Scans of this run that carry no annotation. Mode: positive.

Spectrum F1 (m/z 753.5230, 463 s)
401.2633 (999) 425.2629 (481) 377.2619 (246) 402.2671 (162) 426.2653 (123) 184.0704 (77) 378.2679 (31) 351.2524 (27) 375.2516 (25) 524.3689 (21) 403.2769 (19) 185.1661 (16) 337.2717 (16) 147.0975 (15) 297.1725 (15) 229.1064 (15) 293.2310 (15) 398.2796 (15)

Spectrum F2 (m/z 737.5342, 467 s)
378.2635 (999) 379.2673 (749) 377.2606 (510) 380.2695 (292) 263.2337 (290) 383.2382 (230) 384.2370 (180) 409.1950 (133) 411.1990 (133) 383.7366 (121) 245.2217 (118) 184.0706 (84) 384.7364 (80) 337.2671 (78) 264.2316 (62) 335.1566 (57) 410.1976 (49) 385.2399 (41)

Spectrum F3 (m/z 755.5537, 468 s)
401.2575 (999) 402.2612 (262) 377.2596 (132) 403.2634 (40) 378.2596 (34) 184.0716 (13) 337.2657 (11)

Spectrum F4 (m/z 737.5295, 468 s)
378.2571 (999) 379.2577 (706) 377.2539 (395) 380.2596 (225) 383.2323 (161) 263.2278 (129) 384.2303 (123) 411.1912 (110) 409.1859 (109) 184.0683 (97) 337.2626 (90) 383.7330 (85) 413.1845 (62) 245.2158 (52) 381.2670 (50) 386.2614 (47) 384.2968 (45) 150.0569 (40)

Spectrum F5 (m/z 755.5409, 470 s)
401.2603 (999) 377.2609 (258) 402.2654 (250) 401.3162 (83) 378.2671 (57) 403.2673 (33) 402.3206 (26) 184.0732 (21) 377.3134 (18)

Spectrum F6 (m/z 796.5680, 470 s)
183.0432 (999) 313.2726 (763) 377.2650 (476) 442.2844 (252) 314.2737 (231) 421.2663 (171) 443.2913 (157) 201.0514 (144) 184.0450 (101) 184.0759 (97) 182.0851 (87) 378.2711 (78) 315.2827 (73) 155.0135 (68) 422.2770 (58) 407.2436 (51) 337.2618 (47) 444.3016 (43)

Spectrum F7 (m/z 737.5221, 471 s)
378.2684 (999) 379.2729 (846) 377.2652 (531) 263.2377 (274) 380.2724 (271) 411.2018 (208) 337.2755 (111) 409.2045 (107) 245.2259 (105) 413.2035 (98) 264.2391 (74) 383.2383 (69) 184.0745 (63) 383.7449 (52) 384.2476 (50) 412.2098 (50) 381.2758 (49) 410.2097 (36)

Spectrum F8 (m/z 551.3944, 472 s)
184.0757 (999) 374.2618 (110) 258.1040 (77) 185.0842 (66) 374.7458 (66) 461.2636 (65) 368.3167 (55) 207.9953 (50) 189.0807 (50) 375.7597 (50) 104.1072 (47) 263.2446 (43) 95.0886 (40) 123.1217 (40) 369.3468 (39) 187.0844 (38) 447.3538 (38) 244.2179 (36)

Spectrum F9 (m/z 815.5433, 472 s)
461.2617 (999) 184.0747 (963) 462.2684 (192) 185.0773 (82) 377.2648 (63) 148.9993 (52) 463.2632 (40) 313.2708 (36) 183.0466 (35) 337.2794 (27) 186.0798 (25) 413.1756 (20) 125.0071 (19) 628.5377 (19) 104.1087 (18) 567.2562 (18) 459.3163 (18) 151.0385 (17)

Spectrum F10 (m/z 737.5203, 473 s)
378.2672 (999) 379.2704 (941) 377.2690 (587) 263.2367 (418) 380.2706 (340) 411.1977 (233) 409.2015 (183) 245.2273 (182) 337.2682 (168) 413.2001 (152) 264.2391 (122) 412.2014 (89) 184.0763 (64) 383.2260 (58) 338.2788 (57) 383.2568 (57) 383.7365 (54) 355.2865 (51)

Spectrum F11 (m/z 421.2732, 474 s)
155.0107 (999) 98.9867 (788) 136.0766 (393) 183.0370 (321) 131.0844 (165) 105.0691 (106) 165.0535 (96) 93.0758 (94) 117.0689 (85) 173.1317 (84) 133.1058 (83) 147.0483 (81) 103.0588 (73) 123.0453 (72) 145.0985 (72) 119.0505 (70) 201.1586 (70) 182.0753 (67)

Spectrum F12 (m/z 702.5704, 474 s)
348.2821 (999) 184.0715 (686) 377.2591 (371) 349.2823 (240) 347.1917 (125) 378.2617 (112) 348.1947 (35) 185.0746 (28) 379.2664 (21) 350.2859 (18) 346.2671 (12)

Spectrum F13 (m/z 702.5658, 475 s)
184.0781 (999) 348.2938 (752) 377.2733 (403) 349.3054 (132) 347.1974 (130) 377.2121 (91) 348.1835 (88) 378.2777 (73) 349.2624 (68) 184.0177 (66) 185.0831 (61) 377.1556 (52) 351.1900 (25) 379.2701 (23) 350.2832 (22) 378.2240 (20) 348.1313 (16) 137.0667 (16)

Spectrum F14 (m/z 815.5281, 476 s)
184.0729 (999) 461.2627 (980) 462.2641 (199) 148.9994 (57) 377.2796 (44) 462.2136 (43) 463.2700 (40) 629.5479 (33) 185.0714 (29) 313.2802 (26) 177.1021 (23) 245.2235 (22) 263.2409 (22) 323.1845 (22) 812.5374 (22) 325.2103 (21) 183.9876 (20) 208.0028 (20)

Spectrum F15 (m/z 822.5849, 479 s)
468.3025 (999) 377.2619 (310) 469.3065 (273) 378.2676 (84) 470.3164 (46) 182.0805 (40) 471.3346 (24) 204.0677 (23) 133.0914 (20) 341.2944 (18) 184.0708 (17) 469.2500 (17) 483.2504 (16) 446.3099 (14) 136.0775 (14) 147.1191 (13) 185.0768 (13) 469.2105 (12)

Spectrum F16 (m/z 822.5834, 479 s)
468.3045 (999) 377.2657 (275) 469.3041 (264) 471.3425 (215) 182.0815 (147) 378.2621 (75) 136.0795 (44) 184.0759 (43) 468.1888 (41) 470.3175 (39) 473.2614 (37) 483.2546 (37) 245.2253 (29) 472.3464 (29) 469.1713 (27) 446.3133 (27) 341.3139 (26) 465.3253 (26)

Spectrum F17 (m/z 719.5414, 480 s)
377.2638 (999) 365.2647 (258) 378.2678 (219) 366.2656 (54) 367.2450 (33) 379.2709 (28) 184.0752 (17)

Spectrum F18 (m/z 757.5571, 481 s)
377.2642 (999) 403.2794 (886) 378.2671 (246) 404.2838 (215) 184.0744 (111) 401.2650 (55) 379.2713 (34) 405.2848 (26) 402.2692 (18) 483.2418 (13)

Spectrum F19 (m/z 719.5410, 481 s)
377.2650 (999) 365.2630 (240) 378.2676 (239) 366.2681 (57) 379.2710 (52) 367.2476 (29) 367.2754 (23) 184.0745 (18) 403.2689 (17) 336.2568 (16) 404.2745 (13) 306.2747 (11)

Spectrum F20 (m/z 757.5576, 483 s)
377.2633 (999) 403.2786 (989) 184.0737 (409) 378.2667 (268) 404.2832 (250) 401.2646 (128) 405.2843 (63) 402.2690 (45) 379.2644 (40) 185.0759 (21) 483.2415 (21) 377.1800 (18) 447.2473 (13) 456.2493 (11)

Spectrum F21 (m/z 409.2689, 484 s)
113.0034 (999) 133.0355 (247) 150.0593 (179) 169.0284 (164) 288.1608 (75) 335.1693 (73) 148.9634 (72) 86.1028 (61) 190.9990 (61) 155.0069 (58) 187.9861 (54) 151.0679 (53) 170.0330 (51) 205.1232 (51) 313.2918 (51) 265.1665 (50) 146.0927 (49)

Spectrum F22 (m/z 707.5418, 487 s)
377.2626 (999) 378.2667 (196) 184.0737 (114) 353.2646 (50) 376.2789 (32) 379.2676 (23) 185.0756 (22) 354.2694 (13)

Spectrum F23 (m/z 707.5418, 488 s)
377.2648 (999) 378.2690 (222) 184.0744 (125) 353.2640 (50) 376.2812 (44) 379.2701 (38) 185.0786 (20) 354.2672 (10)

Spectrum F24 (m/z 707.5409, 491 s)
377.2641 (999) 378.2676 (232) 353.2638 (122) 376.2791 (42) 379.2707 (32) 354.2672 (27) 184.0739 (27) 373.2079 (13) 374.2148 (10)

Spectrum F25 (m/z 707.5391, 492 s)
377.2640 (999) 378.2675 (244) 353.2643 (211) 379.2760 (98) 354.2680 (43) 184.0745 (39) 376.2786 (34) 373.2099 (28) 374.2091 (18) 380.2782 (16)

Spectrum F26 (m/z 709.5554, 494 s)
353.2639 (999) 379.2790 (819) 377.2639 (328) 354.2674 (193) 380.2829 (180) 378.2672 (84) 355.2696 (27) 381.2866 (27)

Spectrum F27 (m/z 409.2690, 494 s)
113.0025 (999) 169.0272 (385) 139.0181 (126) 191.1032 (71) 151.0747 (66) 131.0151 (52) 165.0959 (37) 175.1456 (27) 237.1071 (27) 119.0859 (26) 94.9941 (26) 173.0966 (25) 252.1378 (25) 281.0814 (24) 281.1333 (24) 115.0104 (24) 149.1347 (24) 83.0882 (23)

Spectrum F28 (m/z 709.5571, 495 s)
353.2632 (999) 379.2785 (800) 354.2664 (210) 380.2821 (197) 377.2624 (27) 381.2844 (25) 355.2693 (23)

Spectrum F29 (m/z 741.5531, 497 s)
380.2813 (999) 381.2861 (760) 379.2786 (629) 382.2859 (194) 385.2579 (115) 385.7601 (58) 386.2562 (53) 339.2867 (42) 386.7575 (39) 265.2499 (37) 413.2196 (31) 384.2602 (31) 411.2134 (25) 253.1355 (23) 415.2115 (18) 383.2901 (17) 387.2589 (13) 412.2138 (13)

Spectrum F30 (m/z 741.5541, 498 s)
380.2827 (999) 381.2866 (778) 379.2799 (641) 382.2885 (169) 385.2589 (98) 386.2537 (53) 385.7577 (36) 383.2922 (35) 265.2494 (34) 413.2167 (28) 253.1377 (21) 386.7523 (21) 339.2904 (21) 415.2176 (17) 385.1642 (15) 384.1881 (14) 254.1389 (11) 383.7586 (11)

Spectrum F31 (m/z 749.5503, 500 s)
393.2590 (999) 379.2782 (275) 394.2616 (228) 339.2880 (212) 184.0718 (116) 380.2817 (76) 340.2910 (50) 379.2180 (37) 395.2714 (33) 385.2703 (21) 249.1860 (19) 132.1078 (15) 391.2642 (15) 325.1938 (15) 196.1988 (15) 395.1571 (14) 133.0849 (13) 325.2216 (13)

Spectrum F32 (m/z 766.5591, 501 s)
169.0276 (999) 410.2702 (776) 113.0030 (242) 379.2786 (202) 411.2725 (164) 409.2529 (127) 187.0406 (111) 170.0340 (66) 339.2886 (57) 407.2823 (57) 297.2783 (54) 355.1916 (48) 380.2966 (48) 356.2694 (43) 295.1375 (43) 338.1892 (39) 412.1994 (38) 151.1505 (36)

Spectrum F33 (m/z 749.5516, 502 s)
393.2565 (999) 184.0740 (582) 339.2874 (285) 379.2776 (272) 394.2584 (160) 155.0122 (123) 340.2864 (121) 380.2784 (92) 185.0822 (68) 395.2547 (58) 364.2578 (53) 145.1059 (48) 141.1202 (47) 151.0459 (45) 395.1734 (45) 388.3232 (44) 393.2057 (42) 237.1971 (41)

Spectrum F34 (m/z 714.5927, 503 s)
265.2507 (999) 339.2874 (621) 247.2408 (437) 266.2546 (205) 340.2897 (162) 357.2965 (141) 135.1195 (106) 248.2436 (81) 149.1346 (78) 121.1043 (74) 283.2627 (53) 165.1656 (45) 151.1499 (40) 109.1050 (38) 163.1498 (37) 95.0907 (29) 341.2943 (27) 358.3014 (25)

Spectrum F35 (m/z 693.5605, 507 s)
337.2699 (999) 379.2798 (900) 339.2834 (200) 338.2772 (180) 337.1631 (112) 337.1206 (96) 339.1567 (88) 380.2811 (88) 313.2255 (57) 335.2530 (57) 355.1888 (56) 209.0800 (55) 353.1874 (54) 335.1060 (53) 184.0727 (51) 381.2753 (45) 244.0626 (44) 189.0038 (41)

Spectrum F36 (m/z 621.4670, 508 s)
621.4683 (999) 337.2325 (434) 338.2379 (70) 307.2222 (46) 540.0060 (35) 265.0958 (23) 478.0025 (18) 267.1187 (14) 123.0421 (13) 155.0127 (12) 172.9931 (12) 266.1377 (11) 475.9915 (10) 309.2296 (10) 204.0023 (10) 416.9453 (9) 339.2383 (9) 184.0745 (9)

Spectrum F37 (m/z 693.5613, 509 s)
337.2690 (999) 379.2767 (607) 337.1579 (187) 338.2675 (182) 380.2869 (152) 339.2848 (87) 339.1508 (76) 184.0764 (55) 381.2820 (55) 209.0761 (49) 335.2063 (45) 338.1258 (42) 575.3237 (38) 325.2154 (36) 268.2669 (35) 337.1054 (30) 177.1167 (30) 191.0300 (29)

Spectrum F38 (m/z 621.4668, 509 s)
621.4686 (999) 337.2333 (785) 338.2302 (176) 307.2214 (137) 539.9972 (70) 393.9732 (38) 477.9593 (25) 262.1142 (24) 204.9737 (24) 308.2296 (24) 189.0050 (23) 362.2763 (22) 475.9891 (22) 182.9795 (21) 339.2455 (21) 182.1618 (20) 379.1992 (20) 457.9921 (20)

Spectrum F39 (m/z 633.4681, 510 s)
633.4636 (999) 379.2770 (123) 184.0744 (113) 279.1152 (95) 279.1530 (82) 135.1238 (80) 263.2213 (70) 149.0611 (69) 223.2085 (65) 283.2617 (63) 173.0786 (59) 104.1105 (57) 200.1312 (57) 237.1057 (53) 306.2458 (52) 129.0435 (51)

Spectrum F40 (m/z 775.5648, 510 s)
419.2741 (999) 420.2777 (235) 379.2802 (124) 421.2827 (39) 184.0731 (38) 380.2845 (26)

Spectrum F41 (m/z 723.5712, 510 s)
184.0720 (999) 379.2752 (564) 380.2817 (199) 369.2921 (146) 325.2065 (108) 237.1095 (104) 367.2581 (103) 185.0784 (83) 169.0215 (78) 542.4926 (76) 325.1211 (73) 379.2030 (67) 143.0465 (66) 425.2821 (65) 367.2223 (56) 368.1556 (52) 368.2715 (51) 469.3092 (50)

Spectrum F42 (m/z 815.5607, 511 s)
419.2750 (999) 184.0742 (600) 420.2776 (236) 185.0767 (48) 421.2809 (23) 125.0032 (10) 461.2672 (10) 458.2593 (10)

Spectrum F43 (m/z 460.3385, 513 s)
136.0773 (999) 179.0705 (639) 196.0983 (392) 137.0625 (302) 119.0521 (165) 137.0818 (161) 165.0942 (116) 91.0579 (77) 180.0753 (68) 147.0458 (65) 325.2040 (63) 113.0998 (38) 151.0421 (37) 118.0678 (36) 120.0857 (35) 181.0882 (35) 149.0483 (35) 107.0911 (34)

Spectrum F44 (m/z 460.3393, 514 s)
136.0766 (999) 137.0625 (468) 179.0713 (412) 196.0984 (205) 119.0521 (86) 147.0511 (68) 138.0644 (55) 180.0767 (50) 138.0856 (38) 165.0894 (36) 107.0910 (35) 149.0960 (32) 85.1051 (32) 153.0615 (32) 223.1450 (32) 191.1085 (31) 458.2946 (30) 118.0731 (30)

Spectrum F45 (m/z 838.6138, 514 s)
482.3222 (999) 483.3249 (338) 184.0731 (116) 484.3297 (64) 169.0252 (30) 133.0887 (26) 509.2496 (21) 483.2531 (21) 379.2726 (19) 479.2487 (18) 631.5942 (17) 306.2840 (16) 193.1296 (16) 460.3469 (16) 183.0428 (16) 120.9724 (15) 142.9470 (14) 484.2279 (14)

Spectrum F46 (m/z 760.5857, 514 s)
184.0740 (999) 405.2988 (278) 379.2802 (101) 404.3129 (78) 406.2966 (57) 760.5832 (46) 185.0790 (43) 419.2732 (38) 380.2866 (21) 125.0006 (21) 403.3069 (17) 407.2682 (17) 432.2523 (14) 146.9846 (14) 407.3132 (12) 399.2373 (12) 186.0779 (12) 203.1803 (11)

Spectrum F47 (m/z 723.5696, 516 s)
379.2767 (999) 184.0727 (882) 367.2758 (631) 380.2791 (243) 185.0788 (123) 368.2805 (88) 354.2666 (63) 353.2600 (56) 377.2621 (55) 542.4826 (55) 123.0851 (51) 365.1732 (47) 284.1545 (46) 381.2339 (43) 666.4724 (42) 86.1022 (41) 211.0911 (39) 393.2870 (36)

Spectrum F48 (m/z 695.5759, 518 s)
339.2845 (999) 379.2778 (931) 380.2853 (254) 340.2878 (154) 337.2674 (65) 341.2809 (58) 339.1726 (44) 409.2550 (44) 377.2623 (43) 184.0756 (42) 378.2713 (36) 693.4346 (35) 379.2279 (26) 386.2695 (26) 89.0686 (22) 338.2770 (22) 379.1138 (22) 393.2386 (22)

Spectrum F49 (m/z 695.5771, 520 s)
379.2807 (999) 339.2843 (585) 380.2806 (350) 337.2648 (196) 340.2912 (162) 381.2845 (80) 309.2800 (66) 115.0783 (47) 133.0913 (47) 87.0901 (36) 337.1637 (35) 93.0746 (35) 184.0742 (35) 351.2206 (34) 377.2676 (34) 335.1506 (33) 507.3073 (33) 151.1242 (32)

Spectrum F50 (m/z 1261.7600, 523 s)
366.1389 (999) 204.0869 (176) 367.1411 (173) 368.1494 (48) 186.0788 (45) 572.5200 (35) 184.0717 (30) 573.5227 (15) 528.1943 (15) 205.0878 (14) 438.3012 (11) 206.0957 (11) 904.5333 (11) 960.7961 (10)

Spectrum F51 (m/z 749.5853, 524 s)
393.2959 (999) 379.2804 (837) 394.3000 (207) 380.2849 (173) 184.0747 (138) 497.2591 (82) 377.2660 (63) 395.2792 (39) 392.3185 (34) 474.2882 (24) 381.2784 (16) 284.1644 (15) 378.2672 (11)

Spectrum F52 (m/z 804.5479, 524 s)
146.9846 (999) 184.0744 (946) 452.3094 (575) 804.5507 (563) 625.5139 (553) 621.4835 (497) 745.4821 (405) 749.5092 (343) 497.2606 (285) 445.2925 (244) 622.4792 (217) 603.5318 (153) 86.1024 (148) 746.4802 (141) 619.4673 (134) 802.5480 (114) 164.9951 (110) 465.2344 (106)

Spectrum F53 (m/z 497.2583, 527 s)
497.2590 (999) 156.9645 (919) 465.2346 (795) 466.2368 (272) 495.3055 (222) 184.0737 (193) 212.9890 (156) 140.0679 (138) 124.9414 (129) 123.0427 (74) 209.0801 (72) 145.0861 (67) 123.1194 (65) 155.0105 (65) 191.0133 (57) 125.0053 (52) 126.0340 (51) 195.0974 (51)

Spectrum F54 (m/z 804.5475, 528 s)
146.9837 (999) 804.5495 (917) 184.0737 (704) 621.4854 (511) 745.4763 (440) 749.5100 (391) 625.5144 (385) 746.4780 (216) 622.4869 (199) 433.2949 (174) 599.5027 (112) 603.5276 (112) 802.5389 (107) 743.4659 (90) 474.2910 (79) 750.5100 (75) 619.4623 (72) 379.2744 (70)

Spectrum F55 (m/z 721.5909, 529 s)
365.3003 (999) 379.2804 (245) 184.0731 (243) 363.2837 (219) 366.3039 (149) 377.2428 (92) 380.2819 (63) 381.2961 (39) 364.2883 (33) 542.4855 (31) 367.3056 (30) 185.0750 (29) 378.2439 (24) 395.2779 (19) 666.4832 (19) 378.3112 (12) 382.2895 (11) 445.3021 (11)

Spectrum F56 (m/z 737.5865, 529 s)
381.2955 (999) 379.2803 (599) 382.2991 (182) 380.2840 (133) 377.2502 (28) 184.0737 (25) 365.3001 (18) 383.3001 (15)

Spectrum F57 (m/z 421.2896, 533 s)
421.2901 (999) 311.2579 (426) 145.0875 (294) 107.0857 (89) 312.2535 (86) 109.1053 (83) 161.0952 (65) 247.1408 (65) 237.2209 (64) 79.0610 (62) 217.1235 (58) 113.0036 (56) 149.1350 (56) 236.0492 (55) 216.1169 (54) 377.1856 (53) 336.2529 (50) 223.1049 (49)

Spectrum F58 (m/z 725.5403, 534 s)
327.2250 (999) 328.2280 (210) 542.4879 (181) 421.2877 (162) 666.4823 (106) 365.3025 (100) 543.4899 (53) 422.2942 (49) 667.4833 (44) 184.0743 (43) 146.9838 (40) 366.3068 (38) 363.2892 (30) 668.4813 (22) 367.2758 (18) 353.2629 (17) 544.4910 (16) 540.4638 (15)

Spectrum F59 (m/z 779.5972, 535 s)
421.2899 (999) 422.2931 (278) 184.0738 (141) 497.2575 (105) 146.9833 (82) 381.2951 (54) 423.2957 (40) 379.2779 (37) 595.4713 (28) 599.4989 (26) 723.4883 (24) 498.2617 (24) 719.4609 (23) 395.2773 (16) 724.4904 (14) 382.3028 (14) 721.4688 (11) 380.2813 (11)

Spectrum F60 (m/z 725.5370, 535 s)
327.2246 (999) 542.4846 (252) 328.2285 (207) 666.4791 (149) 365.3005 (146) 146.9829 (119) 543.4851 (116) 421.2874 (110) 544.5072 (86) 667.4833 (77) 366.3038 (61) 422.3006 (58) 184.0743 (53) 396.2810 (38) 329.2352 (30) 133.0894 (29) 327.1847 (27) 723.5358 (26)

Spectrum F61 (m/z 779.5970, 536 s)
421.2897 (999) 422.2925 (256) 184.0749 (109) 381.2960 (101) 146.9847 (55) 382.2992 (32) 423.3008 (31) 497.2600 (22) 723.4922 (21) 599.5003 (17) 395.2751 (16) 595.4657 (14) 577.5142 (12)

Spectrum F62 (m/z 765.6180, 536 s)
407.3118 (999) 381.2952 (946) 408.3158 (252) 382.3007 (240) 379.2801 (59) 409.3188 (43) 383.3092 (35) 184.0777 (30) 421.2917 (30) 406.3327 (27) 709.5121 (27) 380.2809 (22) 341.2997 (21) 563.5380 (18) 86.1004 (15) 146.9831 (14) 405.3389 (13) 365.3036 (13)

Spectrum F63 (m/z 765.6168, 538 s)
381.2942 (999) 407.3092 (972) 382.3000 (271) 184.0769 (182) 408.3143 (150) 406.3304 (145) 341.3026 (107) 409.2918 (76) 133.0895 (75) 147.1022 (55) 205.1427 (53) 421.2887 (45) 169.0266 (44) 425.2886 (43) 221.1322 (41) 409.2109 (40) 395.2777 (38) 146.9837 (36)

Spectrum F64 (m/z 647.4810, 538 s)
647.4855 (999) 645.4632 (129) 349.2320 (128) 337.2411 (127) 353.2270 (88) 279.2354 (63) 199.1480 (58) 173.1382 (55) 368.2540 (55) 209.1279 (50) 322.2477 (49) 464.2090 (49) 289.1001 (47) 139.1114 (46) 155.0745 (46) 273.2688 (44) 398.1765 (44) 255.1189 (43)

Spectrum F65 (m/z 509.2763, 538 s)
509.2727 (999) 453.2119 (211) 283.2572 (163) 256.2667 (118) 293.1092 (84) 465.1889 (71) 368.3497 (70) 209.0759 (68) 170.9810 (67) 307.1202 (66) 85.0688 (65) 167.0724 (60) 137.1003 (58) 183.0414 (58) 423.2747 (58) 193.1251 (54)

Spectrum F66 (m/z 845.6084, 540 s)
447.3037 (999) 448.3065 (240) 421.2917 (193) 422.2942 (43) 184.0743 (41) 449.3075 (31) 664.6208 (20) 423.3224 (20) 489.2963 (15) 502.2513 (14) 520.2790 (13) 462.2710 (13) 419.3299 (12) 480.2797 (11) 485.3404 (11) 126.0258 (11) 191.1296 (11) 424.3113 (10)

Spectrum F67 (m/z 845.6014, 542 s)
447.3061 (999) 448.3095 (257) 184.0732 (234) 421.2883 (122) 480.2938 (115) 133.0852 (112) 462.2650 (94) 177.1113 (85) 185.0737 (79) 423.1874 (74) 237.1076 (72) 419.1854 (68) 425.1937 (63) 337.2626 (61) 502.2606 (60) 129.0926 (60) 684.6514 (54) 117.0916 (53)

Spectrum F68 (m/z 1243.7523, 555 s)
366.1369 (999) 367.1441 (163) 204.0880 (159) 186.0823 (52) 205.0846 (47) 184.0795 (41) 140.0663 (30) 594.2746 (27) 222.0909 (26) 809.5497 (26) 370.1471 (24)

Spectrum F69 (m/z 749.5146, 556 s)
184.0749 (999) 749.5179 (330) 351.2470 (80) 421.2491 (76) 339.1529 (73) 177.1146 (68) 213.1101 (54) 352.2534 (49) 95.0917 (47) 353.1928 (46) 205.1436 (45) 103.0856 (45) 378.2881 (45) 148.0070 (43) 379.2583 (42) 480.2432 (42) 703.4414 (42) 132.9925 (39)

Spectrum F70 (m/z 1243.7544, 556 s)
366.1386 (999) 204.0870 (304) 367.1407 (166) 144.0708 (54) 368.1423 (52) 528.1892 (47) 275.1574 (46) 833.6413 (43) 837.6860 (42) 538.4980 (36) 509.3344 (34) 487.1743 (33)

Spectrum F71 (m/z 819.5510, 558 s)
184.0741 (999) 480.2726 (233) 462.2699 (178) 638.5981 (113) 502.2565 (94) 481.2776 (90) 185.0791 (87) 227.1401 (63) 126.0215 (61) 656.6146 (61) 89.0608 (59) 282.2767 (57) 593.3539 (55) 148.0000 (54) 297.1992 (53) 482.2710 (50) 355.2669 (50) 147.1066 (49)

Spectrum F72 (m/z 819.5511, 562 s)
184.0745 (999) 423.3083 (539) 480.2708 (387) 185.0800 (164) 126.0264 (157) 542.2555 (146) 148.0074 (138) 657.6152 (130) 462.2569 (120) 337.2474 (113) 481.2899 (113) 186.0929 (106) 355.2649 (104) 133.0901 (98) 282.2763 (93) 656.6206 (87) 498.2824 (87) 639.6080 (82)

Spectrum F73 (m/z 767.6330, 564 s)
423.3055 (999) 367.3159 (567) 424.3086 (249) 368.3193 (147) 425.3125 (34) 369.3240 (17) 313.2720 (11)

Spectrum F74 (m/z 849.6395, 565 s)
449.3207 (999) 423.3062 (384) 450.3260 (302) 424.3116 (87) 451.3264 (58) 669.4798 (40) 846.4863 (27) 447.3044 (26) 847.5092 (26) 425.3079 (22) 793.4686 (21) 670.4890 (20) 133.0884 (15) 184.0749 (14) 147.9957 (13) 424.2702 (12) 502.2607 (10)

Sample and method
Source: Mus musculus
Instrument: maXis 4G
Treatment: taurocholic acid gavage
Extract: methanol-water (7:3)
Material: ileum
Dataset: Bile acids gavage experiment
Repository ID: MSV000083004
